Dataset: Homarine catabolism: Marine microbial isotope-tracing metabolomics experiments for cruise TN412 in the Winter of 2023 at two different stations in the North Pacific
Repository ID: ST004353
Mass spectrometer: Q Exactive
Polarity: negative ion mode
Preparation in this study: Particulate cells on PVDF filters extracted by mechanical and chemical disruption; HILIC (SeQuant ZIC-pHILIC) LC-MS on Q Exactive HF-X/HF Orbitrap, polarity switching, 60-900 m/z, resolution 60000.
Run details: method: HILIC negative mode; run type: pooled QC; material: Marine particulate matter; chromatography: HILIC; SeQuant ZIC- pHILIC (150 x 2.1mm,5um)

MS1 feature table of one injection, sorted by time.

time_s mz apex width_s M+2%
676 61.978 1.6e4 12 -
676 123.901 1.6e4 7 -
676 194.804 1.5e4 15 -
676 411.983 1.3e4 11 -
676 353.988 1.2e4 8 -
677 74.939 2.5e5 17 -
677 197.973 1.5e5 16 -
677 144.969 1.1e5 15 -
677 112.998 7.3e4 31 -
677 303.980 6.0e4 12 -
677 108.919 6.0e4 11 -
677 462.990 5.6e4 12 55
677 354.986 4.2e4 8 -
677 131.034 3.1e4 31 -
677 331.481 2.8e4 15 -
677 596.497 2.5e4 8 -
677 840.004 2.5e4 11 -
677 236.114 2.4e4 10 -
677 498.326 2.1e4 19 -
677 489.492 2.0e4 11 -
677 491.489 1.9e4 8 -
677 210.899 1.9e4 8 -
677 595.498 1.9e4 6 -
677 268.914 1.8e4 19 -
677 144.991 1.8e4 8 -
677 408.988 1.6e4 5 -
677 284.268 1.3e4 10 -
677 288.104 1.2e4 12 -
677 215.056 1.1e4 8 -
678 125.945 7.4e4 16 -
678 301.983 6.3e4 12 -
678 250.049 3.4e4 47 -
678 694.669 3.2e4 16 -
678 623.997 3.1e4 10 -
678 358.981 2.8e4 8 -
678 498.991 2.0e4 8 -
678 90.009 1.2e4 11 -
678 123.834 8.8e3 7 -
679 179.056 6.2e4 10 -
679 63.991 5.3e4 17 -
679 62.984 3.7e4 19 -
679 499.657 2.4e4 12 -
679 497.660 2.2e4 10 -
679 837.009 1.7e4 12 -
679 162.982 1.1e4 14 -
679 553.326 1.1e4 6 -
680 696.000 2.5e4 23 -
680 103.003 1.9e4 11 -
681 72.992 3.6e4 32 -
682 88.003 2.0e5 24 -
682 68.995 4.4e4 26 -
682 185.010 3.0e4 29 -
682 123.008 1.2e4 6 -
683 172.007 3.5e4 22 -
683 136.862 2.8e4 9 -
683 100.970 2.2e4 34 -
684 130.050 3.1e4 38 -
684 148.863 1.4e5 4 -
684 118.050 1.4e5 5 -
684 110.898 7.4e4 9 -
684 134.864 6.5e4 10 -
684 114.919 5.8e4 10 -
684 169.098 5.5e4 7 -
684 163.043 3.4e4 4 -
684 305.089 2.4e4 10 -
685 208.934 2.2e5 5 -
685 159.905 1.8e5 4 -
685 136.891 1.7e5 7 -
685 215.033 1.7e5 5 -
685 210.932 1.2e5 5 -
685 162.842 1.0e5 4 -
685 117.018 9.8e4 40 -
685 164.839 9.6e4 3 -
685 126.903 6.9e4 12 -
685 94.956 6.9e4 10 -
685 111.926 6.3e4 5 -
685 217.030 5.2e4 6 -
685 108.936 5.1e4 7 -
685 150.886 4.5e4 6 -
685 132.899 2.2e4 8 -
686 182.930 2.4e5 3 -
686 78.918 2.1e5 16 -
686 92.959 1.6e5 7 -
686 168.916 5.5e4 4 -
686 135.894 5.1e4 9 -
686 197.808 4.4e4 4 -
686 136.877 3.1e4 4 -
687 119.946 7.6e4 5 -
687 150.950 7.5e4 4 -
687 74.961 5.4e4 10 -
687 152.947 5.0e4 4 -
687 170.833 3.6e4 9 -
687 166.927 2.7e4 5 -
687 99.044 2.3e4 8 -
687 187.061 2.2e4 8 -
687 123.879 2.2e4 7 -
688 115.039 1.1e5 30 -
688 198.924 6.4e4 4 -
688 243.099 4.5e4 14 -
688 74.024 3.4e4 5 -
